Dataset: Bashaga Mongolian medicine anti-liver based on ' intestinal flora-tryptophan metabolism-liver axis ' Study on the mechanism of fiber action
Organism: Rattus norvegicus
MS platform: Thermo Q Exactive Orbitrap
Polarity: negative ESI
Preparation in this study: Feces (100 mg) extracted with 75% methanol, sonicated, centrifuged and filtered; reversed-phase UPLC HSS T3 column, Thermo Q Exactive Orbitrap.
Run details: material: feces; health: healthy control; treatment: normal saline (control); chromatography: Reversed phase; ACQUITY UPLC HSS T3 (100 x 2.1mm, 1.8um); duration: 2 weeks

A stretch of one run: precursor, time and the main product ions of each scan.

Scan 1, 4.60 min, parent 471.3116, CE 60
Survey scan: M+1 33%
61.9869:8
79.9561:12
96.9588:100
135.8728:7
341.8653:8
361.0443:8
471.3115:32

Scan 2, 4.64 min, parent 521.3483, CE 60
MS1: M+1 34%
51.0502:38
51.0525:32
61.9869:46
78.9576:100
83.1180:46
88.9453:43
120.9152:47
178.1330:50
256.7988:48
363.0697:44
487.5137:54

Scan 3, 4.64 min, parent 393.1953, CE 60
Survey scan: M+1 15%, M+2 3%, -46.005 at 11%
59.8932:7
59.9179:7
69.9889:8
79.9558:17
80.9637:100
96.9584:9
155.0616:10

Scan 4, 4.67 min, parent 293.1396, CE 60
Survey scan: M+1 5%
50.7060:18
53.2020:20
55.9032:19
59.1822:18
75.3589:20
92.3422:100
96.9580:23
99.6257:24

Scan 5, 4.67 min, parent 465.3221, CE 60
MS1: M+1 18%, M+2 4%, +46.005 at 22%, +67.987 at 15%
60.9056:13
91.0091:14
96.9589:100
101.9854:13
199.1023:13
201.0294:13

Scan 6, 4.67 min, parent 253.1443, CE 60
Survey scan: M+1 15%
60.8878:82
117.1509:84
117.9072:74
193.9655:100
216.0954:84

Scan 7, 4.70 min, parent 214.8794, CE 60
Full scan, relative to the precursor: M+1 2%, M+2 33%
61.9869:58
122.8929:100
144.0082:4

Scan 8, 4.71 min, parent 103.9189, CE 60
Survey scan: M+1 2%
54.1281:9
72.6234:11
76.5180:12
80.4407:10
87.9239:57
103.9189:100

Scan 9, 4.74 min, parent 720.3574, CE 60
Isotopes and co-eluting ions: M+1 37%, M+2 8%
78.9576:100
528.5331:5
618.7617:4
648.2183:4

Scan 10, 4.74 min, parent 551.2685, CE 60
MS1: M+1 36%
61.9870:11
79.9560:100
83.0489:10
95.9510:44
96.9587:69
460.5426:10
477.0439:11

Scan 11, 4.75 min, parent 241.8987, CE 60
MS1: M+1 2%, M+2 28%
61.9869:18
103.9189:100

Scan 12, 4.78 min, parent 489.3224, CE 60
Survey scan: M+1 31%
61.9868:74
82.9079:81
94.9934:99
95.9879:85
183.0090:93
214.9278:92
276.8191:98
384.7613:100

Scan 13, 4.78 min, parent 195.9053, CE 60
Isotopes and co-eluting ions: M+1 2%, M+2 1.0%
61.9869:20
103.9189:100
160.8410:4

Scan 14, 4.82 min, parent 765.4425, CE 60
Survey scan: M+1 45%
59.0124:100
71.0122:86
177.1432:46
244.1071:50
329.9289:55
520.9589:52
532.3176:51

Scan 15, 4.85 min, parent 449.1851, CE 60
50.0364:20
64.9695:22
79.9558:100
96.9586:30
154.0300:22
156.0046:27
237.1568:26

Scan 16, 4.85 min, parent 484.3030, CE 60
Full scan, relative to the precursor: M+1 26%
61.9869:100
161.1471:2
323.8163:2
401.1664:2

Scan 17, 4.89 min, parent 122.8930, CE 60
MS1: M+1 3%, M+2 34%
51.5725:63
53.2492:71
56.3608:77
58.7596:71
61.3328:82
64.1978:74
66.7805:74
76.8069:72
83.5322:77
92.3410:90
98.1278:71
99.4619:100

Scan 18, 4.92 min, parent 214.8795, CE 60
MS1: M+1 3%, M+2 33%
61.9869:52
122.8929:100
144.0079:4

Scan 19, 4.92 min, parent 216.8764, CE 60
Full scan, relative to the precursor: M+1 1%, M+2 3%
61.9869:60
122.8928:4
124.8900:100

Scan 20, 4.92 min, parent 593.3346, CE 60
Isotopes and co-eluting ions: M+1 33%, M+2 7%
54.7290:33
59.0123:98
64.7683:34
72.4641:38
88.8572:41
92.3400:96
92.3456:100
102.6771:36
122.3834:39

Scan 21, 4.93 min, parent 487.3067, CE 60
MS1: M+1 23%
54.0978:100
69.2877:91
210.3361:93

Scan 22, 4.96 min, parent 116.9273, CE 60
99.9244:100
100.9245:12
116.9274:16

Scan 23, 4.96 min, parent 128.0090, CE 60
50.4654:36
51.8327:33
57.6567:33
59.3306:38
64.2783:37
66.3012:35
72.7478:41
74.2313:37
86.8052:39
91.6926:45
92.3403:100
92.3462:89
96.7198:50

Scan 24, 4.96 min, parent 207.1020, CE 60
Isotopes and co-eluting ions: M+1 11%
52.9988:5
61.9869:100
65.0379:8
81.0334:10
133.9670:6
149.0596:39
177.0551:24

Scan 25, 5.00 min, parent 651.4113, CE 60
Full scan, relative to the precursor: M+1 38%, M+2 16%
71.2098:24
92.3396:23
92.3446:100
96.2945:24
111.0616:28
147.0344:26
169.2761:23
171.5341:29
232.4808:26
528.3094:27

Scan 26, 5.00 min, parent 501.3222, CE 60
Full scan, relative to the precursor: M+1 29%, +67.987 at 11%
61.9869:62
70.1793:39
79.3947:42
83.7547:40
84.9568:37
92.3419:100
232.6641:47
317.6547:51

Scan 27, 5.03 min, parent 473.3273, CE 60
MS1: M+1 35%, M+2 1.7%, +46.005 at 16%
52.6025:41
60.3813:55
66.7529:44
78.4458:46
92.3400:100
92.3450:98
107.3394:47
112.9082:54
136.7192:49
206.0091:56
468.0400:56

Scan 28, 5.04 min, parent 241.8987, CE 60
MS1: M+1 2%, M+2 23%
61.9870:20
103.9189:100

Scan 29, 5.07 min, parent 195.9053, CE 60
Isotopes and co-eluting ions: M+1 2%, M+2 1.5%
61.9870:19
103.9189:100
104.9190:2
160.8409:5

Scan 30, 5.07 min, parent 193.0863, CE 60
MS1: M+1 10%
61.9869:44
101.9235:100
135.8392:6
177.0548:81
193.0866:31

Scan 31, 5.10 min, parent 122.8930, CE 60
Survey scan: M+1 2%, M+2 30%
59.8067:19
79.7501:18
84.1216:18
90.7367:19
92.3411:100

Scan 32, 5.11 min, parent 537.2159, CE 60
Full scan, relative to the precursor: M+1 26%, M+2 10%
61.9873:7
76.0617:7
79.9560:32
83.9841:8
95.9510:8
96.9588:100
141.1544:9
203.7702:8
391.2859:32

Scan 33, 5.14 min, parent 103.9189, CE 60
52.3030:12
54.8178:12
59.4065:11
79.6798:12
83.5669:13
87.9238:86
87.9812:12
92.3428:87
103.9189:100

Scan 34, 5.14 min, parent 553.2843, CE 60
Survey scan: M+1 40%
56.9741:4
61.9869:19
79.9559:11
95.9508:9
96.9586:100
108.9886:4
129.9146:5
133.1591:6
162.8377:8
167.1229:4
188.1463:5
472.8681:5
520.8895:5

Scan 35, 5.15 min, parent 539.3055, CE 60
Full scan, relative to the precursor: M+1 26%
61.9869:13
67.8895:7
78.9576:7
79.9558:32
80.9642:6
96.9587:100
154.9514:6
251.8187:7
344.0754:6
415.7610:7

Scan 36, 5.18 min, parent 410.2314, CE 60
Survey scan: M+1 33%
54.8997:13
78.9576:100
110.8632:13
129.0063:12
290.9483:14
298.7605:13
360.2516:14
378.3181:15

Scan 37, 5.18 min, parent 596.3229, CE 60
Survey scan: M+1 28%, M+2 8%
69.9415:21
98.9932:24
132.0441:82
147.0316:23
160.0392:100
165.9589:25
255.1730:21
267.8169:21
339.9140:27
429.4087:28
520.9975:27
530.6079:26

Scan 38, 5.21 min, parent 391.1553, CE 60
77.9357:69
97.8839:71
121.0280:100
165.8989:83
244.0032:78

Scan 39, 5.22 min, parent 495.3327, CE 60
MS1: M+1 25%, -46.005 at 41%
78.9574:55
96.9586:100
118.8524:42
120.0149:42
152.8710:45
165.8600:41
171.0159:60
183.0300:43
348.1978:55

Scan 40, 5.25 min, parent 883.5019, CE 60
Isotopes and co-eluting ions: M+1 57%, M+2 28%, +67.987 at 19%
107.8660:67
328.3024:77
376.0282:70
520.9711:87
751.8875:100

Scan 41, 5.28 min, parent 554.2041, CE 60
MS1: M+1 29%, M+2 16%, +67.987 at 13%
59.9769:5
61.9870:100
71.0122:10
79.9558:7
96.9587:25
101.8611:6
129.9288:6
138.1661:6
162.8382:26
179.8843:6
428.3864:8

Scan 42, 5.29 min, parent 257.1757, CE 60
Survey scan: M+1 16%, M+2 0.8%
53.0625:55
92.3409:100
126.1013:72

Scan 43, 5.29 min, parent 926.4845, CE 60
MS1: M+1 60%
106.8452:78
437.8579:100
485.8415:94
534.3380:83

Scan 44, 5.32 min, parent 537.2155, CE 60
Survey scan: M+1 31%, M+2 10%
61.9869:6
79.9559:35
95.9508:14
96.9588:100
103.9188:5
124.9525:4
179.0497:4
223.0154:3
327.8250:4
365.1332:4
391.2859:16
445.2045:7

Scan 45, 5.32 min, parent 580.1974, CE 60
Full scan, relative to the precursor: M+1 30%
176.0964:90
260.0161:92
475.2969:100
504.4462:94

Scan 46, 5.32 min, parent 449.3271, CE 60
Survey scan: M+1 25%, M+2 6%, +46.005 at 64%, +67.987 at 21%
79.9565:79
96.9585:100
138.0490:95
331.3932:85

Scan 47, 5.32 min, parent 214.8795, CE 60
61.9869:61
122.8929:100
144.0079:9

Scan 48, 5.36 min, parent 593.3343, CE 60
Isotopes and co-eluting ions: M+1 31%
95.0362:100
219.0634:66
285.3004:72
508.9062:78

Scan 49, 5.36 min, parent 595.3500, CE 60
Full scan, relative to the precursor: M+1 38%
59.0124:80
61.9870:7
94.0647:12
95.0363:8
96.0800:13
106.0645:11
108.0806:8
120.0808:11
122.0962:7
124.0758:30
134.0964:100
245.9915:7
259.1815:7
291.2909:8
310.7359:7
328.2302:7
354.8401:8
520.9899:10
540.6035:8

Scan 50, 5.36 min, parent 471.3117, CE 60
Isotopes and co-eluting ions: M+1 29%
61.9868:9
79.9560:11
96.9587:100
111.0916:7
154.8104:7
190.1798:8
216.7480:8
436.2646:8

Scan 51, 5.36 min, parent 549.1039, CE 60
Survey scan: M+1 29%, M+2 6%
58.9604:30
61.9869:31
96.9583:100
112.1405:24
119.8393:25
121.0282:66
222.1490:29
316.8026:31
546.2253:37

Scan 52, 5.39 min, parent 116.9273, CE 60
92.3409:9
99.9244:100
100.9246:9
116.9271:15

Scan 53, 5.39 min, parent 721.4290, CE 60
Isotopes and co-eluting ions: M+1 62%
78.9576:100
100.0889:4
104.9817:4
119.0711:4
135.1423:5
268.1947:4
279.3046:4
309.8320:4
455.1859:6

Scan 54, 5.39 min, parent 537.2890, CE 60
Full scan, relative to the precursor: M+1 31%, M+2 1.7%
79.9560:34
80.9635:7
83.9139:2
95.9508:9
96.9587:100
507.2436:3
537.2901:3

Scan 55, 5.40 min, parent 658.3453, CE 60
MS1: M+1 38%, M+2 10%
61.9869:100

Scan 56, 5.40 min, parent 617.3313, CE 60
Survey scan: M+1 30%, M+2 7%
106.0644:83
266.2962:99
407.9706:100
609.4397:91

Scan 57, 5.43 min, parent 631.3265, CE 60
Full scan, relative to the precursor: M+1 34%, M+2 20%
84.9899:63
108.0910:67
134.0966:100
187.9262:59
232.7380:60
333.0061:58
345.8682:83
380.0028:69
519.0281:68

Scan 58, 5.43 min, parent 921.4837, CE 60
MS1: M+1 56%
71.0124:100
273.9492:86
317.6679:69
330.3542:80
351.8868:70
464.5606:85
521.0196:98
566.2773:80

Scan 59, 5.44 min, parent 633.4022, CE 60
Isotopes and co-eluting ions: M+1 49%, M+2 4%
55.0175:37
57.0332:22
59.0123:26
75.0073:100
98.0704:26
111.9234:23
177.0941:23
251.7425:28
287.9924:30
316.7670:26
520.9952:35
557.7971:29

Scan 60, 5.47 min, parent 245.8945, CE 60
61.9869:100
65.7254:2
78.9572:3
92.3405:4
92.3452:3
94.0737:3
138.7475:3
168.6101:2
183.4412:3
217.3702:2
